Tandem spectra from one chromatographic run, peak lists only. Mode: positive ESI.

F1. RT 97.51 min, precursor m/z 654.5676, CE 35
355.385,796 381.311,193 383.363,188 409.347,496 521.430,47 549.566,999 636.697,72 637.571,186

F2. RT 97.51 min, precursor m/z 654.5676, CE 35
355.223,980 356.341,771 382.435,152 383.349,168 409.444,314 410.481,679 437.368,148 549.936,463 550.658,999 638.332,348

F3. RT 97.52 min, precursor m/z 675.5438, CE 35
462.136,106 495.606,307 518.469,470 536.578,756 545.151,296 563.178,98 588.046,428 645.465,139 658.684,999 659.471,467

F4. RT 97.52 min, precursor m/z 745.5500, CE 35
602.233,155 603.491,294 604.534,999 614.665,45

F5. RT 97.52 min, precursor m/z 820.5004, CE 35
329.329,91 477.340,86 520.798,40 595.147,73 601.581,433 699.338,802 715.068,42 803.289,999

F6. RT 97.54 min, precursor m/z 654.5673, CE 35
355.319,853 382.413,82 383.227,150 384.365,142 409.407,271 410.341,278 549.570,440 550.546,999 637.804,71 638.491,128

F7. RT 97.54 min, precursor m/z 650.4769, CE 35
184.100,999 264.722,44 334.930,41 509.498,770 516.517,57 591.654,61 614.253,78 619.779,41 632.341,449 633.363,141

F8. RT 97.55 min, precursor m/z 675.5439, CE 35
347.143,362 409.259,102 412.933,112 438.201,95 460.287,101 536.504,956 589.519,165 603.180,83 621.468,80 659.161,999

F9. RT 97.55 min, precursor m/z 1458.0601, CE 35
574.932,611 575.767,523 599.352,493 600.685,999 715.638,605 716.547,623 740.520,530 741.293,668 742.507,668 743.397,418

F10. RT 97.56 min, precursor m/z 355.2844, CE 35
123.127,117 136.915,150 211.033,999 337.289,147

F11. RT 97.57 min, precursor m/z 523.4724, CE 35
182.938,147 210.996,515 239.167,999 285.323,88 313.264,170 338.365,57 492.280,317 505.489,422 514.883,153

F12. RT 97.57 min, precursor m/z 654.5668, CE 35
355.357,709 381.331,98 382.404,106 383.455,84 384.405,67 409.484,243 410.441,240 549.488,286 550.666,999 638.421,241

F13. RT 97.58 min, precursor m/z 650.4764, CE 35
183.990,999 334.359,59 409.381,59 427.328,73 452.146,48 464.107,96 500.405,114 509.604,811 632.513,129 633.492,92

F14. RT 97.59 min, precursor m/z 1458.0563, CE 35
415.369,87 573.326,58 575.598,112 601.489,999 715.934,242 716.548,186 741.247,167 742.335,879 743.000,316

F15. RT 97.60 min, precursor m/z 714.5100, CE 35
573.518,999

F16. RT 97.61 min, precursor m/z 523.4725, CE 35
182.947,218 183.927,152 211.093,512 220.868,148 239.150,999 266.992,122 408.315,188 419.255,188 492.405,576 505.425,362

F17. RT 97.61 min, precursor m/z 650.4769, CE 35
184.051,999 338.230,100 465.468,57 506.410,114 509.102,312 509.723,943 591.579,68 604.840,87 632.397,487 633.423,379

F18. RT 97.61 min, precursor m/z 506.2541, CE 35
365.323,148 375.357,51 396.939,85 406.053,51 415.407,62 422.017,51 462.191,78 487.579,69 488.678,402 489.302,999

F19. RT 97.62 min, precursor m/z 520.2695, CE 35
293.084,41 369.134,85 383.273,51 489.137,999

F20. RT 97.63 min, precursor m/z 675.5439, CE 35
447.531,95 450.954,47 475.673,70 587.367,91 598.241,94 657.427,999 658.158,49

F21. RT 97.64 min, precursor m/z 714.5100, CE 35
573.509,999

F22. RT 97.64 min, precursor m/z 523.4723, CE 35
211.171,679 221.118,757 239.217,999 272.966,439 330.791,205 353.313,198 369.111,210 419.279,176 477.082,155 505.492,222

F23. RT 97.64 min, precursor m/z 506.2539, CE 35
487.452,61 489.039,999

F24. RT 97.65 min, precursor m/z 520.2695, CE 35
369.009,85 383.190,54 489.201,999

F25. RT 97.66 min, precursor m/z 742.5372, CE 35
601.463,999

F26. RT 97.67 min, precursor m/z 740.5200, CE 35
599.583,999

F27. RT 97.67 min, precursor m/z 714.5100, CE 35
573.476,999

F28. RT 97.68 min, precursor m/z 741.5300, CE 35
337.414,46 375.266,66 474.318,41 599.522,109 600.645,999 640.309,64 641.453,170 642.275,47 656.445,76

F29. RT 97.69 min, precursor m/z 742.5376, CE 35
601.480,999

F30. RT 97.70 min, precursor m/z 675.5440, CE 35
598.435,111 656.610,111 657.576,999

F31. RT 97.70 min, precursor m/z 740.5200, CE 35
599.576,999

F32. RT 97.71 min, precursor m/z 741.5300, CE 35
599.514,137 600.582,999

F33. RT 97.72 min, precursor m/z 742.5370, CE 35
600.887,146 601.567,999

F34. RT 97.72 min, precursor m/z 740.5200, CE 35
599.483,999

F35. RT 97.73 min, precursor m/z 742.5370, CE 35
601.705,193 602.700,239 603.579,999

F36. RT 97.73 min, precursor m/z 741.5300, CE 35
599.725,264 600.614,999

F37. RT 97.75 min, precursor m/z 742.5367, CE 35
601.490,93 602.503,161 603.570,999

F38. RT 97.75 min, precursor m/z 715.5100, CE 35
573.503,999 574.501,623

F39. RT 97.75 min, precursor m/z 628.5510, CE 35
327.279,94 355.333,999 356.341,503 383.339,567 384.465,321 523.518,957 524.617,909

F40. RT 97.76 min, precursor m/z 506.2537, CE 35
365.162,139 389.139,55 487.478,67 488.378,236 489.223,999

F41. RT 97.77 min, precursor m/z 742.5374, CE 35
601.548,696 602.590,999

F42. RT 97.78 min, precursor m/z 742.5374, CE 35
601.540,87 602.802,211 603.649,999

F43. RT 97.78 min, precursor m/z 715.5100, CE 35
573.517,999 574.523,365

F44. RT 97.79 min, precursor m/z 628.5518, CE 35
327.328,86 328.392,57 355.308,793 356.432,576 383.371,398 384.361,272 411.215,52 523.497,643 524.521,999

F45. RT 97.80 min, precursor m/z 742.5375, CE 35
601.558,573 602.618,999

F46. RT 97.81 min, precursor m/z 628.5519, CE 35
355.385,999 383.409,565 523.497,966

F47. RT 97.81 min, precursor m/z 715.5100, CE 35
573.525,999 574.601,305

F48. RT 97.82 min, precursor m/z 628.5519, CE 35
327.321,81 355.337,999 356.367,320 383.337,559 384.414,239 411.363,69 523.510,873 524.581,697

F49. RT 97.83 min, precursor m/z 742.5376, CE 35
601.543,468 602.617,999

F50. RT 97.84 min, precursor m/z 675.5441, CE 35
266.719,40 488.243,98 535.543,766 540.479,47 598.125,50 632.149,44 657.477,928 658.517,999

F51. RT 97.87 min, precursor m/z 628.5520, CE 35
327.234,49 355.366,881 383.399,551 523.491,999

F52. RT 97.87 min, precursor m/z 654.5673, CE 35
355.317,936 381.325,132 383.356,158 409.327,415 549.477,999 636.838,47 637.508,164

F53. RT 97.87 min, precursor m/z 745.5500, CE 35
602.489,322 603.582,161 604.608,999

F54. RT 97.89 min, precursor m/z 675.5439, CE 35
419.475,63 534.271,45 535.677,147 598.485,70 615.745,56 657.501,999 658.516,444

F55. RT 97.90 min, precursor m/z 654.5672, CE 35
355.257,814 381.376,154 383.365,188 409.385,518 549.490,999 637.446,191

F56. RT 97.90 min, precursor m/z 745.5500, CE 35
601.630,71 602.508,211 603.513,260 604.544,999 727.749,46

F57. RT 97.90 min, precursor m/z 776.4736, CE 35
477.433,44 551.259,40 655.354,667 758.660,137 759.347,999

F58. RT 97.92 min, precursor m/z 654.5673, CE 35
355.427,930 381.372,143 383.344,169 409.356,459 521.433,42 549.504,999 637.580,162

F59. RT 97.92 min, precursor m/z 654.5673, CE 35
355.330,689 356.323,543 381.371,142 382.442,136 384.382,139 409.355,386 410.395,478 549.835,487 550.653,999 638.461,295

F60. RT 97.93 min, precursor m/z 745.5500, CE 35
573.650,43 601.632,86 602.510,193 603.738,570 604.686,999

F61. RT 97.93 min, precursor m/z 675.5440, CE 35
220.876,148 331.310,93 465.421,120 536.423,129 545.542,95 554.521,95 562.635,89 600.871,112 658.382,999 659.583,737

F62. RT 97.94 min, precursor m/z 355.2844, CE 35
108.902,125 111.032,50 122.944,245 137.048,155 193.156,54 211.128,999 266.961,109 313.240,154 314.212,323 337.164,121

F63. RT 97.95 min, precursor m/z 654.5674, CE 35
355.333,884 356.336,600 381.257,164 382.177,135 383.452,228 409.356,320 410.367,321 549.555,520 550.508,999 638.529,239

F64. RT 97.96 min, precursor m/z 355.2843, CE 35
109.050,116 110.987,75 122.954,232 136.944,109 193.093,90 211.065,999 313.114,60 313.906,61 337.281,112

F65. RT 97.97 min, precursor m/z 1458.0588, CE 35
574.373,288 575.495,461 600.575,396 601.746,334 602.608,447 698.668,312 714.247,584 715.332,453 741.216,999 742.535,259

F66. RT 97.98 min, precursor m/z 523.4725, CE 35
150.925,87 184.044,83 193.098,67 211.040,999 221.124,178 239.165,919 435.361,62 469.745,62 504.737,76 505.523,227

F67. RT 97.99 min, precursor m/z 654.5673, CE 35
355.262,643 356.359,653 381.374,111 382.412,114 409.374,226 410.385,360 549.602,260 550.539,999 637.233,120 638.460,220

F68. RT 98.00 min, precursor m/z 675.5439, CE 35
358.094,245 491.215,199 533.400,359 536.346,999 545.356,201 589.961,234 629.739,169 631.508,237 658.430,400 659.526,726

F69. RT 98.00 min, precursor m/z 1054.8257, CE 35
600.491,44 601.608,999 736.374,73 748.479,57 808.463,104 917.134,58 956.576,113 995.565,60

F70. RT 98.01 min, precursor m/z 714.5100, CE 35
573.508,999

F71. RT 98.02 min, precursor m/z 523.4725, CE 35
169.134,94 184.137,95 211.099,999 239.118,896 267.275,268 410.211,97 419.211,118 436.483,120 463.458,85 505.169,121

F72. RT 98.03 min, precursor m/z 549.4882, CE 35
210.994,208 219.247,170 237.290,212 247.249,155 265.323,999 285.186,329 297.129,97 313.381,232 475.582,151 531.326,250

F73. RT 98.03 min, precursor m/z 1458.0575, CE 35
601.552,312 602.701,415 714.560,417 715.487,116 716.343,999 741.263,220 742.280,360 1038.288,128 1232.398,110 1406.982,83

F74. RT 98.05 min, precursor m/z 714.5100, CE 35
573.480,999

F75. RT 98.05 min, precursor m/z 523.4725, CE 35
165.063,52 183.024,62 193.009,68 211.025,861 221.148,172 239.046,999 313.389,81 419.169,45 477.496,45 505.548,237

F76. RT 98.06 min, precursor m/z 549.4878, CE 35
211.171,445 219.235,156 239.048,181 247.286,238 265.306,999 285.316,134 321.371,340 429.714,105 530.928,110 531.706,284

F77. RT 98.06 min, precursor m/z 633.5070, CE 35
245.107,90 355.387,193 377.402,254 383.333,108 405.305,391 523.545,999 545.507,886 571.401,60 574.913,80 615.310,267

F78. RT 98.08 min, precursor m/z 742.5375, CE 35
601.001,204 601.603,999

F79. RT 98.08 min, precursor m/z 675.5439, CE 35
279.826,50 299.276,64 421.802,57 534.342,67 657.408,999 658.023,66

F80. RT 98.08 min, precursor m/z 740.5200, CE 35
599.567,999

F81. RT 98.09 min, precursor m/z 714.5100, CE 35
573.497,999

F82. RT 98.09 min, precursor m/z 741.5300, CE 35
599.538,382 600.537,999

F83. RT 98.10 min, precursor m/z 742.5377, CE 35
601.498,999

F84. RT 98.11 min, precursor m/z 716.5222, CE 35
575.437,999

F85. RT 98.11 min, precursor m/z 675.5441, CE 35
598.459,44 656.958,108 657.626,999

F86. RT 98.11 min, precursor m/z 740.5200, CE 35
599.548,999

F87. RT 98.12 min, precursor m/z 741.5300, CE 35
599.622,213 600.500,999

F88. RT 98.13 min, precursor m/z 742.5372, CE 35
600.430,84 601.544,999

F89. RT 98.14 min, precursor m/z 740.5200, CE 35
599.501,999

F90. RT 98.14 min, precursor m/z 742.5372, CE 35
601.475,81 602.731,235 603.571,999

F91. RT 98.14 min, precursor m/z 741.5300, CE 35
599.666,203 600.601,999

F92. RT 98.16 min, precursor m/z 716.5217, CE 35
575.453,999

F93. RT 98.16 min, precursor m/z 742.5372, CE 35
601.572,161 602.601,642 603.604,999

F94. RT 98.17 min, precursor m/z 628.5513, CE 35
327.298,48 355.263,974 356.310,406 383.394,547 384.445,360 523.504,833 524.580,999

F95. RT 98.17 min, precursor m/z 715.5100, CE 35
573.512,999 574.527,397

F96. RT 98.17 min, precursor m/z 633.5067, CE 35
327.348,122 349.003,77 355.388,366 377.191,615 383.347,119 405.446,463 523.525,996 545.536,999 586.492,103 615.547,53

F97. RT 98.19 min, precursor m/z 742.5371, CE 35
601.588,688 602.634,999

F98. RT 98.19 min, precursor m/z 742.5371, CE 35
601.575,111 602.570,386 603.547,999

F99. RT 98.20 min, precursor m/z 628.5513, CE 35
327.336,40 355.319,861 356.439,523 383.299,373 384.381,314 523.490,601 524.591,999 612.533,53

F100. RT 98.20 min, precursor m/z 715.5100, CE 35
573.535,999 574.463,548 611.212,45

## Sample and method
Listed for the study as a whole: food metagenome, blank sample
Instrument: LTQ-FT (Thermo Fisher Scientific)
Run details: food: Cheeses (processed); organism: food metagenome
Title: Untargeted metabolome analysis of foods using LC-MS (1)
